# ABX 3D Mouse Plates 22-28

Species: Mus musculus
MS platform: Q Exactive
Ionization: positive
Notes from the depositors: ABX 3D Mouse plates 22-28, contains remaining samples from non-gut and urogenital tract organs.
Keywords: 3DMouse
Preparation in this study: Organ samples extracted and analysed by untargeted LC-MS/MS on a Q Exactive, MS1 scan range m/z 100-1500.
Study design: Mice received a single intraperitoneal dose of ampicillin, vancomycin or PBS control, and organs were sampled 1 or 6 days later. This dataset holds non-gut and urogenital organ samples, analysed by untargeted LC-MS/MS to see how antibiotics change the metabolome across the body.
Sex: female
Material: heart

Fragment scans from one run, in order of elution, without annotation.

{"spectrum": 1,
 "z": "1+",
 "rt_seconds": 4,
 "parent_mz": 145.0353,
 "m_z": [62.9294, 84.9598, 97.0076, 104.0087, 121.9662, 122.0193],
 "rel_int": [3.0, 10.9, 6.5, 5.3, 19.9, 100.0]}

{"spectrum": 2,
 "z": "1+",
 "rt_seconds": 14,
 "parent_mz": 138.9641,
 "m_z": [74.0967, 84.0804, 85.0761, 94.0652, 95.0603, 96.0808, 110.0711, 114.0889, 116.9723],
 "rel_int": [100.0, 3.4, 5.0, 3.0, 3.8, 4.7, 3.4, 4.1, 3.4]}

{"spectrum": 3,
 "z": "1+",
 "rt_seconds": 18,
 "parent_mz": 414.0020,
 "m_z": [163.9785, 181.9794, 199.9899, 288.9832, 306.9938, 307.9946, 330.0102, 413.9987],
 "rel_int": [88.8, 32.2, 18.1, 100.0, 99.4, 3.9, 3.6, 9.1]}

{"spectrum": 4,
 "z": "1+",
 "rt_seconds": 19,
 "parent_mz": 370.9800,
 "m_z": [119.0105, 120.9662, 136.0620, 136.9309, 159.0277, 166.0023, 184.0123, 191.0335, 197.9518, 234.9978, 272.9699, 273.0060, 290.9272, 290.9814, 291.0159, 291.0493, 292.0175],
 "rel_int": [4.3, 13.8, 3.8, 3.4, 7.7, 8.9, 10.8, 8.0, 7.6, 3.1, 28.6, 52.5, 4.5, 15.4, 100.0, 3.5, 13.3]}

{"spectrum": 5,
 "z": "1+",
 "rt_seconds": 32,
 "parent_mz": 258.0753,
 "m_z": [56.9654, 70.0169, 72.9372, 83.9758, 104.1070, 128.0020, 140.0685, 146.0125, 155.9965, 164.0233, 174.0075, 200.0597, 210.0444, 218.0707, 226.1187, 228.0546, 236.0809, 239.0884],
 "rel_int": [5.3, 4.3, 4.8, 5.2, 58.1, 42.5, 11.8, 100.0, 8.1, 93.2, 20.2, 27.3, 23.0, 68.3, 5.9, 38.9, 7.1, 5.8]}

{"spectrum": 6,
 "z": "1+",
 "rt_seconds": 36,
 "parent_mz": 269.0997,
 "m_z": [82.9177, 136.0619, 137.0457, 269.0994],
 "rel_int": [4.9, 74.9, 7.0, 100.0]}

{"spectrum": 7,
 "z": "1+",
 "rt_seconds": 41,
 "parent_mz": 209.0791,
 "m_z": [61.9976, 84.9600, 103.8475, 137.0594, 170.9143, 176.2111, 182.9139, 187.9168, 188.9248, 193.9304, 200.9179, 205.9278],
 "rel_int": [3.7, 30.8, 4.4, 5.1, 29.2, 4.4, 5.0, 69.3, 61.8, 100.0, 7.4, 38.0]}

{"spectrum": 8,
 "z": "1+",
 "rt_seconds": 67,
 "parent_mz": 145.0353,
 "m_z": [84.9598, 97.0076, 104.0086, 121.9661, 122.0193],
 "rel_int": [9.3, 6.4, 5.2, 12.0, 100.0]}

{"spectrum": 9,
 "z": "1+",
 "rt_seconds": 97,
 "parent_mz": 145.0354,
 "m_z": [84.9599, 97.0079, 104.0089, 121.9662, 122.0193],
 "rel_int": [11.1, 6.1, 3.3, 10.6, 100.0]}

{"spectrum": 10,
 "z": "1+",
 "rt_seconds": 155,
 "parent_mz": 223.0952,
 "m_z": [57.0340, 84.9597, 107.0491, 121.0652, 135.0806, 163.0751, 176.9809, 199.9969, 205.0854, 223.0946],
 "rel_int": [6.9, 12.9, 8.6, 7.5, 12.0, 12.5, 25.7, 27.2, 10.0, 100.0]}

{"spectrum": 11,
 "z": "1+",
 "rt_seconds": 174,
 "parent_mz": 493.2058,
 "m_z": [54.0312, 81.9729, 86.0969, 97.0163, 123.0338, 184.0735, 230.8260, 232.7742, 467.0838, 472.0417, 493.2057],
 "rel_int": [5.3, 7.7, 13.5, 7.3, 7.8, 50.8, 8.0, 7.2, 7.4, 7.6, 100.0]}

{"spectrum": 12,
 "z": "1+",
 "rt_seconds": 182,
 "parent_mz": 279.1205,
 "m_z": [57.0341, 60.0050, 98.0407, 129.0549, 129.9514, 139.0284, 169.1019, 261.1086, 279.1202],
 "rel_int": [11.5, 5.0, 6.6, 16.4, 6.3, 6.6, 7.5, 9.8, 100.0]}

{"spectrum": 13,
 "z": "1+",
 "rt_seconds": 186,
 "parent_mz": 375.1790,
 "m_z": [56.9513, 109.0859, 187.0868, 215.0823, 261.0864, 375.1798],
 "rel_int": [5.2, 5.3, 7.0, 7.5, 36.4, 100.0]}

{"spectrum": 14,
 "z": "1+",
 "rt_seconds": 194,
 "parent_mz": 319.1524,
 "m_z": [128.1681, 140.9387, 202.1394, 270.2139, 285.1644, 301.1394, 319.1520],
 "rel_int": [4.5, 4.6, 4.6, 4.5, 4.6, 7.2, 100.0]}

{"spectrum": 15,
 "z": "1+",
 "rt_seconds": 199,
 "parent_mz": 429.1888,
 "m_z": [84.0447, 86.0962, 123.0805, 124.0179, 126.9015, 155.0533, 181.0686, 215.8260, 385.1599, 429.1891],
 "rel_int": [1.4, 1.6, 39.9, 1.3, 1.4, 2.8, 5.7, 1.4, 1.9, 100.0]}

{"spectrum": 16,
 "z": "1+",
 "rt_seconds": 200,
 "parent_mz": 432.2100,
 "m_z": [59.9708, 69.0876, 86.0967, 101.0521, 106.9695, 368.1149, 432.2090],
 "rel_int": [5.9, 5.9, 8.4, 7.3, 7.1, 6.6, 100.0]}

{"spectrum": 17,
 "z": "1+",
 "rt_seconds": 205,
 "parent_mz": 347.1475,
 "m_z": [68.0984, 70.9578, 91.9079, 97.9060, 107.1147, 136.0618, 315.1334, 329.1730, 347.1462],
 "rel_int": [3.3, 3.5, 3.9, 4.4, 4.3, 8.5, 6.3, 4.1, 100.0]}

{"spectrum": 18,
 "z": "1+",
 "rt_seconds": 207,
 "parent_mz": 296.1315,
 "m_z": [56.9655, 102.0119, 200.8674, 201.0437, 232.9282, 240.0692, 250.9384, 296.1304],
 "rel_int": [4.9, 5.0, 5.0, 4.8, 29.5, 5.3, 7.9, 100.0]}

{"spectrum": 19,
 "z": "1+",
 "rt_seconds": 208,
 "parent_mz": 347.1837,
 "m_z": [56.0096, 136.0615, 207.9124, 347.1840],
 "rel_int": [2.5, 14.1, 3.0, 100.0]}

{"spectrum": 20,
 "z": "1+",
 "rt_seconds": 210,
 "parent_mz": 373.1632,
 "m_z": [79.0545, 91.0544, 98.0005, 109.0650, 129.0695, 144.8443, 274.1228, 290.9330, 373.1624],
 "rel_int": [5.8, 7.0, 4.0, 9.7, 5.3, 5.3, 5.0, 4.6, 100.0]}

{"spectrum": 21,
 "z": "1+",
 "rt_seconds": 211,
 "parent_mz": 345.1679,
 "m_z": [175.2195, 175.9318, 221.0798, 232.9280, 345.1671],
 "rel_int": [4.7, 5.5, 10.7, 10.3, 100.0]}

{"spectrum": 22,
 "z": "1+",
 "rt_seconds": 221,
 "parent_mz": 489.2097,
 "m_z": [86.0965, 104.1070, 109.9132, 112.0248, 134.8647, 227.0320, 315.1476, 321.0950, 489.2095],
 "rel_int": [10.2, 6.4, 6.8, 5.5, 6.5, 14.1, 6.4, 6.9, 100.0]}

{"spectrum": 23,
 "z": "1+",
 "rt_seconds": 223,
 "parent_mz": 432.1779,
 "m_z": [51.9246, 62.0605, 66.9948, 79.0546, 86.0969, 119.0859, 129.0695, 136.0615, 157.1017, 181.1008, 192.9930, 199.1116, 291.1590, 353.1153],
 "rel_int": [40.8, 44.4, 46.3, 51.6, 57.0, 56.3, 71.7, 65.1, 79.7, 70.0, 47.1, 100.0, 98.4, 55.3]}

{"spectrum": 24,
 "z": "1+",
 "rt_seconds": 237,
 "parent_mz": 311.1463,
 "m_z": [50.0516, 62.8952, 106.1109, 156.0112, 156.0766, 176.9618, 311.1477],
 "rel_int": [5.6, 5.4, 7.2, 14.3, 27.5, 7.4, 100.0]}

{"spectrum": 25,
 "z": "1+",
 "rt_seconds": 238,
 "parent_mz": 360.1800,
 "m_z": [67.0545, 120.0112, 138.0221, 188.8692, 232.9277, 318.1719, 360.1848],
 "rel_int": [3.3, 6.9, 54.3, 3.9, 5.4, 4.8, 100.0]}

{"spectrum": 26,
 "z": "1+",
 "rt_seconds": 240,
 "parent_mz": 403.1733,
 "m_z": [62.9980, 81.0699, 111.0435, 137.0604, 211.9881, 348.8846, 403.1697],
 "rel_int": [5.5, 7.9, 8.1, 6.6, 7.2, 6.9, 100.0]}

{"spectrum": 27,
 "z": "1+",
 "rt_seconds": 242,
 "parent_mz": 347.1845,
 "m_z": [67.0542, 79.0546, 80.9482, 81.0702, 105.0699, 107.0494, 136.0618, 147.0807, 202.1369, 347.1829],
 "rel_int": [5.8, 4.8, 6.5, 7.9, 5.8, 6.8, 12.2, 6.7, 6.2, 100.0]}

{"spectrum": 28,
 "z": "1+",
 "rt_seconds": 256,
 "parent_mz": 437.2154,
 "m_z": [75.9502, 131.9103, 180.1105, 184.0736, 309.1312, 437.2104],
 "rel_int": [5.8, 6.3, 6.5, 7.8, 13.2, 100.0]}

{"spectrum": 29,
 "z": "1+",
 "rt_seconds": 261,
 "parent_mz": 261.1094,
 "m_z": [53.9868, 84.9598, 103.9519, 159.0807, 261.1093],
 "rel_int": [4.4, 10.6, 5.4, 6.4, 100.0]}

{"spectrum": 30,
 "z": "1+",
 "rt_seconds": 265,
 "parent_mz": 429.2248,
 "m_z": [93.0563, 267.8665, 368.2795, 385.1982, 394.2856, 398.2003, 429.2294],
 "rel_int": [2.1, 2.6, 4.3, 3.8, 2.9, 2.6, 100.0]}

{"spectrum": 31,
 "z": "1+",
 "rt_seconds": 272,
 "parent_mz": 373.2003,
 "m_z": [55.0547, 81.0334, 81.0702, 107.0493, 109.0649, 117.0697, 143.0859, 161.0957, 187.0795, 244.8615, 285.1242, 304.3134, 313.1180, 373.1985],
 "rel_int": [5.7, 6.4, 9.1, 7.4, 5.9, 8.6, 6.3, 5.4, 5.4, 5.7, 7.5, 6.4, 10.4, 100.0]}

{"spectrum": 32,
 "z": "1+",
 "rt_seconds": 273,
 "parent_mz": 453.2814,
 "m_z": [79.9910, 89.0156, 184.0740, 232.9290, 255.3084, 267.1566, 453.2837],
 "rel_int": [1.7, 2.1, 4.5, 2.1, 2.2, 2.3, 100.0]}

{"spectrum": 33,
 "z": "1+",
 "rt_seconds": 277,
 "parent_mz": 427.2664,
 "m_z": [58.0237, 95.0856, 118.9745, 286.8847, 368.2762, 427.2653],
 "rel_int": [0.5, 0.6, 0.6, 0.7, 1.3, 100.0]}

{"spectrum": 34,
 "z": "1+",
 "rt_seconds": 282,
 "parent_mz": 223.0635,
 "m_z": [69.0012, 84.9598, 151.0757, 155.9753, 156.0450, 176.9810, 181.1224, 199.9965, 223.0635],
 "rel_int": [16.2, 23.6, 22.7, 26.0, 20.8, 93.4, 26.6, 100.0, 35.8]}

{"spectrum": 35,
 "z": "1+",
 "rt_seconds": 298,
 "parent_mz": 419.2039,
 "m_z": [60.9885, 96.0132, 168.9492, 184.0730, 290.0378, 401.1917, 419.2021],
 "rel_int": [5.6, 7.0, 6.7, 13.6, 9.0, 10.0, 100.0]}

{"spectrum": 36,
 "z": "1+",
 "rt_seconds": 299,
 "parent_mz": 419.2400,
 "m_z": [142.0480, 311.1462],
 "rel_int": [22.1, 100.0]}

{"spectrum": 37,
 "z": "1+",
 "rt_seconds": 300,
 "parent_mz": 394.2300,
 "m_z": [66.0448, 132.9886, 241.1064, 243.0840, 384.3305, 394.2280],
 "rel_int": [4.4, 5.8, 6.4, 11.9, 6.6, 100.0]}

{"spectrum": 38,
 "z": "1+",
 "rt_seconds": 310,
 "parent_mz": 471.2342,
 "m_z": [144.8396, 184.0732, 208.0827, 229.0746, 269.1076, 333.1754, 351.1846, 369.1949, 471.2354],
 "rel_int": [2.2, 4.3, 2.2, 10.7, 2.9, 4.0, 12.7, 8.8, 100.0]}

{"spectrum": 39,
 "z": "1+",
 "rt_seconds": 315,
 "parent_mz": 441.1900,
 "m_z": [91.9094, 125.9902, 184.0734, 218.7972, 221.0664, 227.0368, 237.0548, 243.0332, 245.0472, 267.0679, 301.0727, 349.1452, 367.1550],
 "rel_int": [6.0, 4.9, 5.6, 5.0, 6.2, 11.9, 5.8, 7.3, 100.0, 19.8, 24.3, 44.3, 6.0]}

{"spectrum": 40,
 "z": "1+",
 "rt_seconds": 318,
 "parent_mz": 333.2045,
 "m_z": [67.0547, 71.0858, 81.0701, 93.0697, 95.0855, 105.0698, 121.0642, 129.0700, 131.0857, 143.0855, 147.1166, 161.1321, 169.1008, 171.1179, 175.1122, 203.1439, 301.2162, 333.2040],
 "rel_int": [8.3, 7.2, 11.2, 9.2, 12.1, 13.6, 8.2, 8.8, 12.9, 10.1, 7.7, 9.2, 8.7, 7.9, 8.6, 9.2, 14.8, 100.0]}

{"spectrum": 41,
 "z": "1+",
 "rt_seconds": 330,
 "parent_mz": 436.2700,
 "m_z": [78.9330, 184.0731, 213.1351, 226.0234, 436.2750],
 "rel_int": [5.0, 20.6, 5.9, 5.8, 100.0]}

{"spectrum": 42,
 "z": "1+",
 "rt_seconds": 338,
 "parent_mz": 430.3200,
 "m_z": [55.9354, 69.0704, 146.0213, 159.1572, 184.0739, 186.9317, 226.8038, 280.0894, 293.2111, 376.9057],
 "rel_int": [16.1, 18.8, 22.4, 19.9, 100.0, 24.2, 22.4, 23.7, 37.0, 22.9]}

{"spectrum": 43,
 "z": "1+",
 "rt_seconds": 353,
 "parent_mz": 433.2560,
 "m_z": [54.0650, 79.0060, 96.9539, 144.0984, 184.0736, 213.0727, 261.9121, 433.2562],
 "rel_int": [1.4, 1.4, 2.0, 1.6, 11.8, 2.1, 2.0, 100.0]}

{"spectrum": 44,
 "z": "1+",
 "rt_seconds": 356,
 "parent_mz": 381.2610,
 "m_z": [76.0438, 79.0106, 79.0549, 95.9845, 164.0433, 184.0736, 209.1152, 363.3143, 381.2613],
 "rel_int": [0.9, 0.7, 0.9, 0.8, 1.1, 1.6, 1.2, 1.0, 100.0]}

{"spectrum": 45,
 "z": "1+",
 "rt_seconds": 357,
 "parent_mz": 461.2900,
 "m_z": [59.0401, 75.0697, 77.1008, 86.0965, 134.1136, 173.1219, 184.0732, 461.2884],
 "rel_int": [4.7, 4.8, 4.9, 10.6, 6.3, 5.4, 38.0, 100.0]}

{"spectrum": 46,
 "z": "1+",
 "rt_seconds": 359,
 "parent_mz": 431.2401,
 "m_z": [86.0966, 141.1640, 184.0729, 374.3640, 431.2408],
 "rel_int": [5.5, 3.0, 13.9, 4.2, 100.0]}

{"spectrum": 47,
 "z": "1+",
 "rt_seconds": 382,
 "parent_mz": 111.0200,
 "m_z": [70.9421, 77.9990, 78.9991, 87.0041, 88.0043, 88.9523, 89.0020, 97.0096, 98.0072],
 "rel_int": [10.2, 13.2, 3.6, 49.0, 100.0, 3.7, 22.8, 35.0, 7.6]}

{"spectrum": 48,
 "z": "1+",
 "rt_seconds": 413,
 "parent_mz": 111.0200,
 "m_z": [70.9421, 77.9990, 78.9991, 87.0042, 88.0044, 89.0021, 97.0097, 98.0073],
 "rel_int": [3.8, 6.8, 4.4, 25.7, 100.0, 24.3, 33.8, 8.2]}

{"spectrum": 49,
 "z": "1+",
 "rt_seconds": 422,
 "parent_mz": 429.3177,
 "m_z": [69.0206, 81.0699, 86.0965, 184.0736, 429.3190],
 "rel_int": [2.9, 4.8, 16.8, 39.9, 100.0]}

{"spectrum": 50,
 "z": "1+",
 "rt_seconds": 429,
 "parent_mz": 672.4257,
 "m_z": [86.0966, 124.9996, 146.9819, 184.0735, 489.3560],
 "rel_int": [19.3, 6.2, 9.3, 100.0, 11.8]}

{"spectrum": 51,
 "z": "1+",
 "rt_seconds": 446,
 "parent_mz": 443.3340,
 "m_z": [53.0213, 58.9399, 86.0966, 174.0818, 184.0734, 184.0884, 191.0198, 435.7307, 443.3349],
 "rel_int": [2.1, 1.9, 12.0, 3.0, 13.2, 2.9, 2.4, 2.5, 100.0]}

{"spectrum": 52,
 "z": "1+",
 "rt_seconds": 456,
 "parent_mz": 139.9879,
 "m_z": [57.9353, 74.0967, 98.9613, 116.9719, 139.9879],
 "rel_int": [17.5, 5.3, 10.5, 100.0, 5.1]}

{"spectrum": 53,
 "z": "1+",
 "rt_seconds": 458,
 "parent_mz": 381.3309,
 "m_z": [95.0856, 129.0480, 145.0436, 195.8061, 198.0303, 381.3297],
 "rel_int": [4.6, 22.0, 20.0, 5.5, 4.8, 100.0]}

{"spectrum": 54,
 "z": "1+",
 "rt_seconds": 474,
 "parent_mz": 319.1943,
 "m_z": [56.9654, 65.9385, 67.0030, 80.0705, 81.0703, 95.0856, 121.1016, 135.1170, 146.1256, 319.1951],
 "rel_int": [5.8, 2.5, 3.1, 2.8, 3.3, 3.8, 3.4, 5.8, 2.7, 100.0]}

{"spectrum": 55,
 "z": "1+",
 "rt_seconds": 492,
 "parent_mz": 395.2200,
 "m_z": [116.9720, 116.9844, 131.0003, 145.0158, 158.9952, 170.9943, 173.0111, 174.9901, 177.0056, 181.0518, 185.0107, 187.0266, 189.0058, 203.0211, 209.0838, 313.1676, 331.1778, 349.1890],
 "rel_int": [35.1, 25.4, 21.6, 19.3, 35.7, 18.7, 64.9, 61.1, 29.0, 17.9, 22.2, 15.4, 60.1, 17.3, 15.2, 50.8, 100.0, 45.5]}

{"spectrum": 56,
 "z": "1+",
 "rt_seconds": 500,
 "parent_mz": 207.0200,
 "m_z": [115.9641, 116.9728, 133.9747, 156.9909, 165.9911, 184.0016],
 "rel_int": [100.0, 4.2, 20.6, 4.1, 7.2, 10.7]}

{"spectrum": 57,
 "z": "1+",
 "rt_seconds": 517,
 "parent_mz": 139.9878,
 "m_z": [57.9353, 74.0967, 98.9613, 116.9719, 139.9879],
 "rel_int": [18.8, 13.0, 9.9, 100.0, 5.2]}

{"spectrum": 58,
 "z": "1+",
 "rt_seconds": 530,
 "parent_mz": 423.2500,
 "m_z": [116.9719, 116.9844, 130.9998, 145.0157, 158.9958, 170.9960, 173.0110, 174.9899, 177.0058, 181.0517, 185.0113, 187.0264, 189.0056, 199.0263, 203.0211, 341.1976, 359.2093, 377.2190],
 "rel_int": [25.4, 23.0, 12.9, 11.7, 33.1, 20.4, 52.8, 63.4, 50.6, 13.0, 25.7, 31.0, 100.0, 23.8, 32.4, 59.3, 99.8, 40.3]}

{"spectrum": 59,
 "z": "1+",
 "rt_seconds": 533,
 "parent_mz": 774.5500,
 "m_z": [86.0967, 120.9660, 164.0085, 184.0733],
 "rel_int": [8.3, 12.5, 10.8, 100.0]}

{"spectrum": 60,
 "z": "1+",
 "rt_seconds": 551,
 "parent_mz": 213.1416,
 "m_z": [55.0215, 121.1061, 121.9570, 124.8340, 129.0481, 131.9303, 145.0427, 149.9408, 195.1310, 213.1416],
 "rel_int": [3.7, 4.7, 6.4, 4.1, 18.4, 18.7, 31.2, 30.9, 19.4, 100.0]}
